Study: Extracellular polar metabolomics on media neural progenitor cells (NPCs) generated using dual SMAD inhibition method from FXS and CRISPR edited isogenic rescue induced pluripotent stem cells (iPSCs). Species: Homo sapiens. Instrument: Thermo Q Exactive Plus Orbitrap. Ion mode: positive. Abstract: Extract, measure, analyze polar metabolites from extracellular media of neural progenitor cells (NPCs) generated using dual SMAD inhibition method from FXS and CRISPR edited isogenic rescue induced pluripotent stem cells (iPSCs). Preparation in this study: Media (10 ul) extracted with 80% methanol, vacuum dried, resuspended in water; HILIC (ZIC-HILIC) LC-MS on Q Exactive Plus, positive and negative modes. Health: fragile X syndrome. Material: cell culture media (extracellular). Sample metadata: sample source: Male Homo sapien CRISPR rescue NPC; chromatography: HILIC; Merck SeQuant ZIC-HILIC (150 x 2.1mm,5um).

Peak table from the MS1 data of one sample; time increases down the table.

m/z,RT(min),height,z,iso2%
118.082,14.84,8.2e4,-,-
101.116,14.84,4.7e4,-,-
107.070,14.84,4.5e4,-,-
126.128,14.84,4.3e4,-,-
263.207,14.84,4.1e4,-,-
193.122,14.87,5.0e4,-,-
147.168,14.87,4.6e4,-,-
178.072,14.87,4.3e4,-,-
155.990,14.87,4.0e4,-,-
326.228,14.87,4.0e4,-,-
360.149,14.87,3.4e4,-,-
142.050,14.89,4.5e4,-,-
248.112,14.89,4.2e4,-,-
115.050,14.91,5.2e4,-,-
180.044,14.91,4.7e4,-,-
87.056,14.91,4.2e4,-,-
186.076,14.94,3.8e4,-,-
365.206,14.94,3.8e4,-,-
203.006,14.94,3.4e4,-,-
126.102,14.96,3.1e5,-,-
218.984,14.99,4.3e4,-,-
182.129,14.99,3.8e4,-,-
352.921,14.99,3.7e4,-,-
171.076,14.99,3.7e4,-,-
207.017,14.99,3.1e4,-,-
128.107,15.01,5.1e4,-,-
165.067,15.01,4.6e4,-,-
157.028,15.01,4.3e4,-,-
168.102,15.01,3.9e4,-,-
122.060,15.01,3.6e4,-,-
105.066,15.01,3.4e4,-,-
225.144,15.03,4.5e4,-,-
148.087,15.03,4.1e4,-,-
160.116,15.03,3.6e4,-,-
163.075,15.06,4.1e4,-,-
212.105,15.06,4.0e4,-,-
174.112,15.08,3.5e4,-,-
179.081,15.08,3.3e4,-,-
134.071,15.08,3.3e4,-,-
213.171,15.08,3.2e4,-,-
142.134,15.11,4.1e4,-,-
370.981,15.11,3.7e4,-,-
147.076,15.13,3.9e5,-,-
130.050,15.13,2.8e5,-,-
81.070,15.13,4.4e4,-,-
208.165,15.13,4.2e4,-,-
215.102,15.13,3.8e4,-,-
213.094,15.13,3.8e4,-,-
118.092,15.13,3.2e4,-,-
192.098,15.13,3.2e4,-,-
140.021,15.15,3.6e4,-,-
123.051,15.18,6.0e4,-,-
194.093,15.18,4.5e4,-,-
188.129,15.18,3.3e4,-,-
158.117,15.20,5.1e4,-,-
103.123,15.20,5.0e4,-,-
122.077,15.20,4.5e4,-,-
149.060,15.20,4.0e4,-,-
178.072,15.20,4.0e4,-,-
170.117,15.20,3.4e4,-,-
277.061,15.23,5.8e4,-,-
268.089,15.23,4.1e4,-,-
171.076,15.25,4.8e4,-,-
241.179,15.25,3.6e4,-,-
176.139,15.25,2.8e4,-,-
398.264,15.28,3.5e4,-,-
142.948,15.28,3.3e4,-,-
118.082,15.30,8.1e4,-,-
218.936,15.30,3.6e4,-,-
126.102,15.32,3.0e5,-,-
203.102,15.32,3.5e4,-,-
105.045,15.32,3.2e4,-,-
179.118,15.32,2.8e4,-,-
132.113,15.32,2.8e4,-,-
123.060,15.35,5.0e4,-,-
201.160,15.35,4.0e4,-,-
286.237,15.35,3.5e4,-,-
122.086,15.37,4.8e4,-,-
150.055,15.37,4.1e4,-,-
133.133,15.37,4.1e4,-,-
208.133,15.37,3.5e4,-,-
152.107,15.40,4.4e4,-,-
128.082,15.40,4.1e4,-,-
182.129,15.40,3.5e4,-,-
74.095,15.42,7.9e4,-,-
270.109,15.42,5.3e4,-,-
180.138,15.42,3.8e4,-,-
312.944,15.42,3.8e4,-,-
163.075,15.42,3.7e4,-,-
143.048,15.42,3.4e4,-,-
473.851,15.42,3.1e4,-,-
71.069,15.44,4.6e4,-,-
324.216,15.47,6.1e4,-,-
123.060,15.47,4.8e4,-,-
97.029,15.47,4.0e4,-,-
164.107,15.49,3.4e4,-,-
126.102,15.52,3.2e5,-,-
156.042,15.52,1.8e5,-,-
250.051,15.52,1.5e5,-,-
162.112,15.52,1.5e5,-,-
